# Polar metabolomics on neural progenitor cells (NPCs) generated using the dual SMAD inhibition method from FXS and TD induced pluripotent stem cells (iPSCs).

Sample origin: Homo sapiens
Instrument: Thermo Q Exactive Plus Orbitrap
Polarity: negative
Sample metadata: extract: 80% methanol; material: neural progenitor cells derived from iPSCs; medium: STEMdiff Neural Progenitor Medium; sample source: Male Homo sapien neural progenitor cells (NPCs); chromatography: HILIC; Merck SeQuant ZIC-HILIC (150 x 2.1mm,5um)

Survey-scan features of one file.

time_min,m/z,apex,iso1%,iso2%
12.86,125.071,1.2e5,-,-
12.89,170.996,2.1e5,-,-
12.89,272.884,2.0e5,-,-
12.89,216.928,1.8e5,-,-
12.89,195.905,1.7e5,-,-
12.89,265.148,2.1e5,-,-
12.93,94.003,7.1e5,-,-
12.93,135.030,6.8e5,-,-
12.93,188.057,6.6e5,-,-
12.93,228.089,5.5e5,-,-
12.93,115.014,5.0e5,-,-
12.93,132.019,4.9e5,-,-
12.93,159.030,4.5e5,-,-
12.93,218.068,4.0e5,-,-
12.93,232.084,3.9e5,-,-
12.93,118.004,3.7e5,-,-
12.93,241.084,3.6e5,-,-
12.93,97.003,3.6e5,-,-
12.93,172.051,3.6e5,-,-
12.93,255.100,3.6e5,-,-
12.93,153.030,3.6e5,-,-
12.93,199.073,3.6e5,-,-
12.93,123.030,3.5e5,-,-
12.93,169.051,3.5e5,-,-
12.93,243.100,3.3e5,-,-
12.93,189.041,3.2e5,-,-
12.93,229.084,3.1e5,-,-
12.93,117.045,3.1e5,-,-
12.93,244.084,3.0e5,-,-
12.93,226.073,2.9e5,-,-
12.93,170.046,2.9e5,-,-
12.93,220.084,2.8e5,-,-
12.93,182.056,2.8e5,-,-
12.93,237.089,2.8e5,-,-
12.93,144.019,2.8e5,-,-
12.93,94.040,2.8e5,-,-
12.93,230.068,2.8e5,-,-
12.93,246.100,2.7e5,-,-
12.93,148.062,2.6e5,-,-
12.93,240.089,2.5e5,-,-
12.93,124.014,2.4e5,-,-
12.93,192.077,2.4e5,-,-
12.93,206.068,2.3e5,-,-
12.93,84.027,2.3e5,-,-
12.93,136.948,2.3e5,-,-
12.93,180.041,2.3e5,-,-
12.93,239.105,2.3e5,-,-
12.93,215.093,2.3e5,-,-
12.93,227.068,2.2e5,-,-
12.93,194.056,2.1e5,-,-
12.93,221.068,2.0e5,-,-
12.93,231.089,2.0e5,-,-
12.93,215.068,1.9e5,-,-
12.93,156.041,1.9e5,-,-
12.93,234.100,1.9e5,-,-
12.93,271.095,1.9e5,-,-
12.93,178.072,1.9e5,-,-
12.93,181.072,1.9e5,-,-
12.93,252.101,1.8e5,-,-
12.93,217.084,1.8e5,-,-
12.93,112.003,1.8e5,-,-
12.93,108.032,1.8e5,-,-
12.93,160.070,1.8e5,-,-
12.93,285.111,1.8e5,-,-
12.93,132.039,1.7e5,-,-
12.93,96.044,1.7e5,-,-
12.93,76.987,1.7e5,-,-
12.93,251.105,1.7e5,-,-
12.93,186.066,1.7e5,-,-
12.93,204.052,1.7e5,-,-
12.93,187.073,1.7e5,-,-
12.93,176.065,1.6e5,-,-
12.93,149.082,1.6e5,-,-
12.93,207.052,1.6e5,-,-
12.93,118.950,1.6e5,-,-
12.93,151.070,1.6e5,-,-
12.93,137.071,1.6e5,-,-
12.93,139.061,1.5e5,-,-
12.93,163.050,1.5e5,-,-
12.93,242.068,1.5e5,-,-
12.93,188.046,1.5e5,-,-
12.93,239.069,1.5e5,-,-
12.93,186.041,1.5e5,-,-
12.93,249.090,1.4e5,-,-
12.93,92.013,1.4e5,-,-
12.93,254.105,1.4e5,-,-
12.93,121.059,1.4e5,-,-
12.93,107.060,1.4e5,-,-
12.93,222.078,1.3e5,-,-
12.93,99.055,1.3e5,-,-
12.93,152.082,1.3e5,-,-
12.93,158.054,1.3e5,-,-
12.93,223.083,1.3e5,-,-
12.93,231.100,1.3e5,-,-
12.93,187.081,1.2e5,-,-
12.93,270.111,1.2e5,-,-
12.93,283.095,1.2e5,-,-
12.93,247.084,1.2e5,-,-
12.93,238.085,1.2e5,-,-
12.93,266.116,1.2e5,-,-
12.93,135.038,1.1e5,-,-
12.93,227.094,1.1e5,-,-
12.98,117.019,3.2e5,-,-
13.01,174.946,2.6e5,-,-
13.05,306.077,9.6e5,-,-
13.05,220.101,1.4e5,-,-
13.13,235.079,4.1e5,-,-
13.13,293.064,3.9e5,-,-
13.13,117.019,3.4e5,-,-
13.13,213.084,2.5e5,-,-
13.13,156.077,2.5e5,-,-
13.13,112.003,1.3e5,-,-
13.13,85.003,1.3e5,-,-
13.13,139.061,1.2e5,-,-
13.13,271.082,1.6e5,-,-
13.13,391.181,1.3e5,13,-
13.15,76.969,1.0e6,-,-
13.15,369.198,6.2e5,12,-
13.15,173.957,4.1e5,-,-
13.15,347.216,1.6e5,10,-
13.15,232.925,5.4e5,-,-
13.17,174.954,2.8e5,-,-
13.17,253.077,2.1e5,-,-
13.17,315.046,1.7e5,-,-
13.17,301.051,1.6e5,-,-
13.20,117.020,2.8e5,-,-
13.22,154.946,9.6e5,-,-
13.22,174.101,1.7e5,-,-
13.22,155.946,1.4e5,-,-
13.25,142.050,1.4e5,-,-
13.25,220.084,1.3e5,-,-
13.25,235.953,1.2e5,-,-
13.27,119.035,1.2e5,-,-
13.29,169.097,2.0e5,-,-
13.29,154.086,1.3e5,-,-
13.32,134.046,2.3e5,-,-
13.32,213.186,1.3e5,-,-
13.34,116.927,9.3e5,-,-
13.34,71.012,1.2e5,-,-
13.36,194.905,1.1e6,-,-
13.44,155.035,1.5e5,-,-
13.44,206.068,1.3e5,-,-
13.44,215.068,1.3e5,-,-
13.44,144.019,1.1e5,-,-
13.56,117.020,3.4e5,-,-
13.58,94.003,5.9e5,-,-
13.58,129.029,1.9e5,-,-
13.58,72.992,1.9e5,-,-
13.58,194.056,1.4e5,-,-
13.63,112.936,9.1e5,-,-
13.63,178.072,1.4e5,-,-
13.72,117.020,3.5e5,-,-
13.72,76.003,2.1e5,-,-
13.72,170.046,1.7e5,-,-
13.72,109.003,1.6e5,-,-
13.72,144.019,1.3e5,-,-
13.75,76.987,1.3e5,-,-
13.82,117.020,4.2e5,-,-
13.82,143.035,2.1e5,-,-
13.82,123.038,1.7e5,-,-
13.82,212.057,1.5e5,-,-
13.82,164.057,1.5e5,-,-
13.82,136.014,1.5e5,-,-
13.82,132.039,1.4e5,-,-
13.82,172.070,1.4e5,-,-
13.82,92.013,1.3e5,-,-
13.82,160.070,1.2e5,-,-
13.82,195.052,1.2e5,-,-
13.82,156.041,1.2e5,-,-
13.82,181.072,1.2e5,-,-
13.82,112.003,1.2e5,-,-
13.82,106.048,1.2e5,-,-
13.84,115.029,1.4e5,-,-
13.84,124.014,1.2e5,-,-
13.87,194.939,1.5e5,-,-
13.89,198.954,2.3e5,-,-
13.89,106.036,1.2e5,-,-
13.89,122.032,1.2e5,-,-
13.92,117.019,3.0e5,-,-
13.92,220.084,1.9e5,-,-
13.92,137.054,1.6e5,-,-
13.92,207.052,1.4e5,-,-
13.92,76.987,1.3e5,-,-
13.92,99.055,1.2e5,-,-
14.01,117.019,3.1e5,-,-
14.01,258.921,1.9e5,-,-
14.11,208.934,2.1e5,-,-
14.16,132.039,1.2e5,-,-
14.16,76.987,1.2e5,-,-
14.18,117.020,4.5e5,-,-
14.18,220.084,2.4e5,-,-
14.18,201.041,1.5e5,-,-
14.18,92.013,1.3e5,-,-
14.18,175.025,1.3e5,-,-
14.18,207.052,1.3e5,-,-
14.18,160.070,1.2e5,-,-
14.18,72.992,1.2e5,-,-
14.18,188.046,1.2e5,-,-
14.18,192.088,1.2e5,-,-
14.18,124.014,1.2e5,-,-
14.18,158.054,1.2e5,-,-
14.18,119.043,1.2e5,-,-
14.18,145.040,1.2e5,-,-
14.18,186.067,1.2e5,-,-
14.23,117.020,2.8e5,-,-
14.33,117.019,3.3e5,-,-
14.33,107.037,2.0e5,-,-
14.37,158.126,1.3e5,-,-
14.40,117.020,6.5e5,-,-
14.40,115.029,2.0e5,-,-
14.40,158.054,1.9e5,-,-
14.40,123.066,1.5e5,-,-
14.40,174.030,1.5e5,-,-
14.42,94.003,7.3e5,-,-
14.42,199.073,3.7e5,-,-
14.42,158.071,2.9e5,-,-
14.42,143.035,2.9e5,-,-
14.42,109.003,2.1e5,-,-
14.42,216.052,1.9e5,-,-
14.42,168.077,1.8e5,-,-
14.42,151.070,1.7e5,-,-
14.42,188.046,1.7e5,-,-
14.42,139.061,1.7e5,-,-
14.42,219.052,1.6e5,-,-
14.42,186.041,1.5e5,-,-
14.42,197.083,1.5e5,-,-
14.42,122.054,1.5e5,-,-
14.42,192.088,1.5e5,-,-
14.42,132.031,1.4e5,-,-
14.42,121.003,1.3e5,-,-
14.42,106.036,1.3e5,-,-
14.42,99.055,1.3e5,-,-
14.42,130.050,1.3e5,-,-
14.42,85.039,1.3e5,-,-
14.42,137.071,1.3e5,-,-
14.42,195.052,1.2e5,-,-
14.42,87.019,1.2e5,-,-
14.42,119.043,1.2e5,-,-
14.42,171.030,1.2e5,-,-
14.47,182.963,1.1e5,-,-
14.52,117.020,4.6e5,-,-
14.61,79.029,2.4e5,-,-
14.61,134.046,1.8e5,-,-
14.61,125.071,1.5e5,-,-
14.61,176.065,1.4e5,-,-
14.61,165.066,1.3e5,-,-
14.61,87.019,1.3e5,-,-
14.61,276.932,1.2e5,-,-
14.61,171.030,1.2e5,-,-
14.64,117.020,8.4e5,-,-
14.64,147.030,7.8e5,-,-
14.64,132.019,5.6e5,-,-
14.64,89.013,5.6e5,-,-
14.64,200.057,5.4e5,-,-
14.64,149.035,5.2e5,-,-
14.64,118.003,5.0e5,-,-
14.64,185.046,4.0e5,-,-
14.64,155.035,3.8e5,-,-
14.64,142.040,3.7e5,-,-
14.64,211.073,3.6e5,-,-
14.64,220.084,3.6e5,-,-
14.64,219.088,3.4e5,-,-
14.64,146.046,3.3e5,-,-
14.64,180.041,3.1e5,-,-
14.64,144.019,3.1e5,-,-
14.64,253.085,3.0e5,-,-
14.64,192.077,2.8e5,-,-
14.64,186.041,2.6e5,-,-
14.64,217.084,2.6e5,-,-
14.64,267.100,2.6e5,-,-
14.64,215.057,2.5e5,-,-
14.64,227.069,2.5e5,-,-
14.64,216.052,2.4e5,-,-
14.64,224.094,2.4e5,-,-
14.64,188.046,2.4e5,-,-
14.64,215.068,2.4e5,-,-
14.64,187.073,2.4e5,-,-
14.64,186.067,2.3e5,-,-
14.64,231.089,2.3e5,-,-
14.64,164.057,2.2e5,-,-
14.64,204.052,2.1e5,-,-
14.64,221.068,2.1e5,-,-
14.64,124.014,2.1e5,-,-
14.64,174.030,2.0e5,-,-
14.64,188.082,1.9e5,-,-
14.64,201.041,1.8e5,-,-
14.64,121.003,1.8e5,-,-
14.64,131.043,1.8e5,-,-
14.64,123.066,1.7e5,-,-
14.64,197.083,1.7e5,-,-
14.64,107.060,1.7e5,-,-
14.64,197.057,1.7e5,-,-
14.64,188.065,1.7e5,-,-
14.64,108.032,1.6e5,-,-
14.64,175.025,1.6e5,-,-
14.64,119.043,1.6e5,-,-
14.64,158.054,1.6e5,-,-
14.64,204.077,1.5e5,-,-
14.64,162.041,1.5e5,-,-
14.64,106.036,1.5e5,-,-
14.64,199.097,1.5e5,-,-
14.64,131.060,1.5e5,-,-
14.64,202.062,1.5e5,-,-
14.64,219.052,1.5e5,-,-
14.64,96.019,1.5e5,-,-
14.64,226.084,1.5e5,-,-
14.64,195.088,1.4e5,-,-
14.64,153.041,1.3e5,-,-
14.64,203.068,1.3e5,-,-
14.64,147.019,1.3e5,-,-
14.64,145.040,1.3e5,-,-
14.64,190.081,1.3e5,-,-
14.64,236.079,1.3e5,-,-
14.64,149.071,1.3e5,-,-
14.64,203.076,1.3e5,-,-
14.64,224.058,1.3e5,-,-
14.64,260.079,1.3e5,-,-
14.64,197.046,1.3e5,-,-
14.64,247.095,1.2e5,-,-
14.64,161.035,1.2e5,-,-
14.64,124.059,1.2e5,-,-
14.64,181.051,1.2e5,-,-
14.64,195.067,1.2e5,-,-
14.64,83.012,1.2e5,-,-
14.64,252.090,1.2e5,-,-
14.66,207.052,1.9e5,-,-
14.66,195.052,1.5e5,-,-
14.66,165.030,1.5e5,-,-
14.66,166.025,1.4e5,-,-
14.66,154.025,1.3e5,-,-
14.66,103.029,1.2e5,-,-
14.69,115.014,4.7e5,-,-
14.69,76.987,3.3e5,-,-
14.69,112.003,2.4e5,-,-
14.69,189.089,1.7e5,-,-
14.69,85.003,1.6e5,-,-
14.69,223.083,1.4e5,-,-
14.69,206.057,1.3e5,-,-
14.69,93.027,1.3e5,-,-
14.69,196.072,1.3e5,-,-
14.69,126.055,1.3e5,-,-
14.76,188.939,1.4e5,-,-
14.76,220.936,1.2e5,-,-
14.81,182.963,1.3e5,-,-
14.81,152.082,1.2e5,-,-
14.81,136.039,1.1e5,-,-
14.83,117.020,5.6e5,-,-
14.83,119.043,1.4e5,-,-
14.83,187.081,1.4e5,-,-
14.83,154.025,1.3e5,-,-
14.83,204.913,1.3e5,-,-
14.83,204.077,1.2e5,-,-
14.85,92.013,1.1e5,-,-
14.88,197.083,1.6e5,-,-
14.88,216.052,1.4e5,-,-
14.88,134.054,1.3e5,-,-
14.88,90.026,1.3e5,-,-
14.88,171.030,1.3e5,-,-
14.88,186.041,1.2e5,-,-
14.88,145.040,1.2e5,-,-
14.90,109.003,2.0e5,-,-
14.90,127.014,1.9e5,-,-
14.90,121.003,1.6e5,-,-
14.90,174.030,1.5e5,-,-
14.90,187.098,1.4e5,-,-
14.90,195.052,1.4e5,-,-
14.90,113.023,1.3e5,-,-
14.90,123.066,1.3e5,-,-
14.90,162.041,1.3e5,-,-
14.90,175.025,1.2e5,-,-
14.90,219.052,1.2e5,-,-
14.90,170.056,1.2e5,-,-
14.93,125.071,1.2e5,-,-
15.05,117.020,3.6e5,-,-
15.05,185.111,1.4e5,-,-
15.07,212.074,1.7e5,-,-
15.07,174.030,1.3e5,-,-
15.14,117.020,4.9e5,-,-
15.14,130.050,1.3e5,-,-
15.17,83.032,1.5e5,-,-
15.17,85.039,1.5e5,-,-
15.17,122.043,1.4e5,-,-
15.17,181.051,1.2e5,-,-
15.19,197.083,1.2e5,-,-
15.29,71.012,1.3e5,-,-
15.31,109.003,4.8e5,-,-
15.31,79.029,3.5e5,-,-
15.31,148.014,2.0e5,-,-
15.31,132.031,2.0e5,-,-
15.31,96.019,1.7e5,-,-
15.31,142.061,1.6e5,-,-
15.31,192.052,1.6e5,-,-
15.31,151.025,1.5e5,-,-
15.31,170.056,1.5e5,-,-
15.31,126.055,1.4e5,-,-
15.31,112.998,1.4e5,-,-
15.31,102.018,1.4e5,-,-
15.31,124.059,1.2e5,-,-
15.31,204.913,1.2e5,-,-
15.41,117.020,9.1e5,-,-
